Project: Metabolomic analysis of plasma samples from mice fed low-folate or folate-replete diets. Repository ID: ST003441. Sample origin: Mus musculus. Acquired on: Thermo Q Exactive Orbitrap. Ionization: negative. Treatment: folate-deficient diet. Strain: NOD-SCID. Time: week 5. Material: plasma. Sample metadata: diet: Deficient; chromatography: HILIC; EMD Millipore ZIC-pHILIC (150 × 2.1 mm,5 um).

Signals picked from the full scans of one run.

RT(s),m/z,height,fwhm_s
423,231.088,3.5e4,40
424,869.269,1.7e5,38
424,221.067,1.1e5,18
424,760.109,7.0e4,42
425,174.955,9.2e4,40
425,315.097,3.6e4,11
426,189.077,6.6e4,42
426,296.074,3.7e4,9
428,868.550,3.5e5,35
428,128.072,1.8e5,14
428,215.068,7.7e4,15
429,173.958,1.4e5,39
429,241.120,9.8e4,13
429,281.113,7.3e4,22
429,386.183,6.0e4,55
429,180.034,4.4e4,18
429,269.055,3.6e4,7
430,75.009,3.9e5,13
430,214.833,3.0e5,121
430,171.067,2.9e5,20
430,116.076,1.5e5,14
430,116.075,1.4e5,14
430,143.047,1.4e5,13
430,233.078,1.4e5,15
430,194.069,8.6e4,13
430,155.947,8.0e4,35
430,157.026,5.8e4,12
430,94.983,5.1e4,15
430,98.398,4.6e4,31
430,116.079,4.6e4,11
430,197.083,4.4e4,31
430,153.093,4.1e4,100
431,868.840,4.8e5,37
431,310.130,9.4e4,71
431,759.859,6.2e4,13
431,125.036,5.9e4,47
431,384.179,4.6e4,18
431,281.151,3.9e4,39
432,868.697,4.5e5,40
432,869.126,2.9e5,17
432,217.109,1.7e5,18
432,121.082,9.3e4,12
432,113.036,7.2e4,21
432,329.125,6.1e4,91
432,122.968,5.2e4,44
432,358.882,4.4e4,35
432,896.603,3.9e4,84
432,224.093,3.7e4,39
432,327.161,3.7e4,13
432,221.183,3.6e4,34
433,869.413,1.2e5,25
433,168.078,1.1e5,14
433,117.069,9.1e4,14
433,290.038,7.8e4,16
433,344.147,6.8e4,20
433,381.204,6.3e4,87
433,293.998,4.6e4,15
435,868.983,3.7e5,35
435,215.057,8.4e4,86
435,255.133,7.9e4,12
435,216.088,4.7e4,19
435,377.143,4.3e4,54
435,320.897,4.1e4,31
435,311.115,3.7e4,61
435,88.004,3.5e4,27
436,127.077,1.5e5,20
436,294.994,1.3e5,22
436,372.972,1.2e5,19
436,151.026,6.5e4,14
436,908.926,6.0e4,33
436,134.974,5.0e4,27
437,250.073,3.7e5,17
437,179.022,8.1e4,13
437,152.987,5.5e4,12
437,390.982,5.1e4,17
437,190.073,4.6e4,14
437,371.976,3.7e4,17
438,868.411,2.3e5,31
438,98.398,4.2e4,9
438,130.023,3.7e4,24
438,95.025,3.6e4,74
439,206.047,1.0e5,66
439,304.068,7.1e4,14
439,254.104,5.5e4,42
439,280.904,4.8e4,40
439,188.940,4.2e4,42
439,195.030,4.1e4,21
439,337.899,3.6e4,13
440,165.077,1.3e5,13
440,319.068,7.5e4,15
440,759.984,7.0e4,17
440,908.675,6.9e4,12
440,298.914,6.2e4,41
440,217.072,4.9e4,71
440,162.961,4.8e4,38
440,347.029,3.7e4,8
442,181.037,1.3e5,15
442,220.937,5.5e4,26
443,90.954,4.4e4,6
444,366.081,5.7e4,20
444,760.235,4.3e4,14
444,185.094,3.7e4,28
445,729.489,7.8e4,8
445,174.978,4.7e4,13
445,114.051,4.2e4,7
445,403.139,4.2e4,19
445,325.145,4.2e4,13
445,860.543,3.7e4,47
446,326.962,2.0e5,12
446,345.024,1.2e5,12
446,251.102,1.1e5,12
446,404.940,9.4e4,14
446,376.137,6.4e4,24
446,257.116,5.2e4,11
448,300.040,1.5e5,66
448,850.907,1.1e5,12
448,292.892,1.1e5,24
448,156.067,5.2e4,71
449,288.022,1.7e5,9
449,198.866,1.0e5,114
449,851.073,8.9e4,24
449,215.104,8.8e4,20
449,298.094,7.7e4,14
449,310.903,6.6e4,13
449,154.049,4.3e4,13
449,210.932,4.1e4,33
449,197.013,4.0e4,13
449,429.200,3.8e4,29
449,294.036,3.8e4,7
449,260.014,3.7e4,9
450,175.073,9.1e4,14
450,208.935,9.1e4,42
450,132.067,8.5e4,14
450,300.073,6.9e4,13
451,119.067,6.8e4,12
451,243.088,6.0e4,130
451,219.099,4.5e4,28
452,196.867,3.9e5,146
452,850.740,6.0e4,18
452,909.555,4.4e4,55
453,114.061,4.5e4,6
455,215.141,7.8e4,14
455,729.202,6.8e4,21
455,317.113,4.6e4,5
456,249.008,2.1e5,16
456,402.135,2.0e5,22
456,376.120,6.0e4,16
456,308.014,5.4e4,21
456,134.048,4.0e4,92
456,747.357,3.6e4,17
457,187.098,2.7e5,21
457,632.176,1.9e5,127
457,396.168,3.9e4,81
458,151.062,2.4e5,11
458,966.468,2.3e5,9
458,966.800,1.7e5,18
458,966.244,1.5e5,18
458,376.072,1.1e5,14
458,427.088,3.6e4,9
459,966.356,1.7e5,24
459,242.042,1.5e5,24
459,356.029,1.4e5,14
459,333.013,1.0e5,11
459,432.011,9.8e4,14
459,269.000,8.0e4,15
459,159.030,7.3e4,14
459,98.398,6.5e4,25
459,184.062,6.0e4,141
459,421.080,4.8e4,14
459,259.921,4.4e4,83
459,124.041,4.3e4,95
461,403.178,1.3e5,13
461,586.181,9.0e4,12
461,938.638,6.7e4,14
461,369.111,5.6e4,22
461,406.109,4.1e4,11
461,384.001,4.0e4,13
461,328.156,3.9e4,84
461,197.959,3.9e4,91
461,258.016,3.9e4,21
461,84.009,3.9e4,85
461,192.099,3.7e4,12
462,163.041,3.3e5,14
462,399.098,2.6e5,14
462,119.050,1.6e5,13
462,795.242,1.5e5,12
462,594.213,1.0e5,12
462,415.133,1.0e5,14
462,128.997,9.2e4,165
462,361.141,7.3e4,8
462,870.120,7.3e4,33
462,604.239,5.8e4,12
462,413.137,4.5e4,22
462,89.026,4.4e4,27
462,805.269,4.3e4,13
462,308.082,4.3e4,21
462,134.061,4.1e4,13
462,281.151,3.8e4,7
462,371.169,3.6e4,7
463,189.091,4.6e5,13
